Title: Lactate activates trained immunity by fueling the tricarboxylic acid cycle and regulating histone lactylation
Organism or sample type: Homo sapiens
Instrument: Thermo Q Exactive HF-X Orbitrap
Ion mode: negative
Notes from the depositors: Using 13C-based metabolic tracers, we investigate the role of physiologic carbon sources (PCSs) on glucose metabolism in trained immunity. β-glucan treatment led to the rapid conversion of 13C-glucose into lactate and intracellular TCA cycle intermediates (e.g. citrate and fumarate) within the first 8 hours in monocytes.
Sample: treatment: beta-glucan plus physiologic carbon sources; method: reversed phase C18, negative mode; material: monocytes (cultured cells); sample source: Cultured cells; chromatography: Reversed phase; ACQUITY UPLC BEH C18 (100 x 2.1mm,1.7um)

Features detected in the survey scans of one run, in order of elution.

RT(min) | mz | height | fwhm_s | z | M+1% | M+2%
0.45 | 112.052 | 1.0e5 | 6 | - | - | -
0.46 | 122.025 | 6.2e4 | 3 | - | - | -
0.46 | 111.020 | 3.5e4 | 16 | - | - | -
0.48 | 75.009 | 1.4e5 | 13 | - | - | -
0.48 | 145.051 | 1.6e4 | 3 | - | - | -
0.49 | 146.939 | 1.6e5 | 25 | - | - | -
0.50 | 94.981 | 1.1e5 | 4 | - | - | -
0.50 | 154.948 | 8.5e4 | 5 | - | - | -
0.55 | 96.970 | 4.7e4 | 24 | - | - | -
0.56 | 191.020 | 1.1e5 | 2 | - | - | -
0.56 | 418.110 | 5.6e4 | 2 | - | - | -
0.56 | 422.087 | 3.8e4 | 2 | - | - | -
0.56 | 303.083 | 2.4e4 | 2 | - | - | -
0.56 | 441.064 | 1.7e4 | 2 | - | - | -
0.56 | 96.009 | 1.3e4 | 2 | - | - | -
0.56 | 155.046 | 9.4e3 | 2 | - | - | -
0.57 | 236.988 | 1.9e5 | 2 | - | - | -
0.57 | 387.035 | 1.3e5 | 2 | - | - | -
0.57 | 111.009 | 7.1e4 | 2 | - | - | -
0.57 | 511.019 | 6.0e4 | 4 | - | - | -
0.57 | 250.002 | 5.6e4 | 2 | - | - | -
0.57 | 293.992 | 4.6e4 | 4 | - | - | -
0.57 | 192.023 | 4.5e4 | 2 | - | - | -
0.57 | 336.039 | 2.9e4 | 2 | - | - | -
0.57 | 150.023 | 2.3e4 | 2 | - | - | -
0.57 | 411.073 | 1.9e4 | 2 | - | - | -
0.57 | 71.014 | 1.3e5 | 2 | - | - | -
0.57 | 72.993 | 4.5e4 | 2 | - | - | -
0.57 | 174.988 | 2.2e4 | 2 | - | - | -
0.57 | 372.984 | 1.9e4 | 2 | - | - | -
0.58 | 358.054 | 9.2e4 | 3 | - | - | -
0.58 | 363.974 | 8.3e4 | 2 | - | - | -
0.58 | 284.949 | 5.0e4 | 3 | - | - | -
0.58 | 232.939 | 3.3e4 | 2 | - | - | -
0.58 | 352.020 | 3.0e4 | 2 | - | - | -
0.58 | 216.966 | 1.4e4 | 2 | - | - | -
0.59 | 102.056 | 1.6e5 | 3 | - | - | -
0.59 | 381.985 | 1.5e5 | 3 | - | - | -
0.59 | 252.942 | 1.3e5 | 2 | - | - | -
0.59 | 112.937 | 9.1e4 | 4 | - | - | -
